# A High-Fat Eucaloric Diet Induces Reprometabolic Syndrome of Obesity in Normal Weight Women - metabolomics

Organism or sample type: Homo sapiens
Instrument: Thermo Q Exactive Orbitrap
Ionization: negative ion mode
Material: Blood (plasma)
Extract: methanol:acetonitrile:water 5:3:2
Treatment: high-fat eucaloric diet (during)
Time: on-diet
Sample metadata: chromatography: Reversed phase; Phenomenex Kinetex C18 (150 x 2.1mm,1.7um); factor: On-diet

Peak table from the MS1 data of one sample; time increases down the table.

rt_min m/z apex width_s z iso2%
3.38 276.100 2.1e5 14 - -
3.38 249.089 2.1e5 27 - -
3.38 199.062 2.0e5 31 - -
3.38 222.078 2.0e5 7 - -
3.38 177.041 2.0e5 31 - -
3.38 307.143 1.6e5 18 - -
3.38 290.116 1.6e5 12 - -
3.38 212.057 1.5e5 28 - -
3.38 265.096 1.5e5 31 - -
3.38 154.040 1.5e5 27 - -
3.38 317.127 1.4e5 32 - -
3.38 106.010 1.4e5 9 - -
3.38 318.122 1.3e5 13 - -
3.38 277.096 1.3e5 34 - -
3.38 199.098 1.2e5 27 - -
3.38 238.092 1.2e5 2 - -
3.38 192.088 1.1e5 27 - -
3.38 203.068 1.1e5 47 - -
3.38 320.138 1.1e5 32 - -
3.38 246.100 1.1e5 33 - -
3.38 159.050 1.1e5 31 - -
3.38 201.053 1.1e5 8 - -
3.38 94.028 1.0e5 46 - -
3.38 259.095 1.0e5 12 - -
3.38 768.547 9.6e4 9 - -
3.38 346.154 9.3e4 12 - -
3.38 297.122 9.1e4 3 - -
3.38 220.084 8.7e4 4 - -
3.38 334.154 8.5e4 4 - -
3.38 323.138 8.0e4 2 - -
3.38 158.059 8.0e4 5 - -
3.38 244.095 7.8e4 2 - -
3.38 126.066 7.4e4 2 - -
3.38 289.096 6.5e4 5 - -
3.40 306.122 9.7e4 10 - -
3.40 176.065 8.6e4 11 - -
3.40 293.179 6.4e4 4 - -
3.40 108.046 1.4e5 32 - -
3.40 495.406 1.1e5 2 - -
3.40 598.370 6.8e4 1 - -
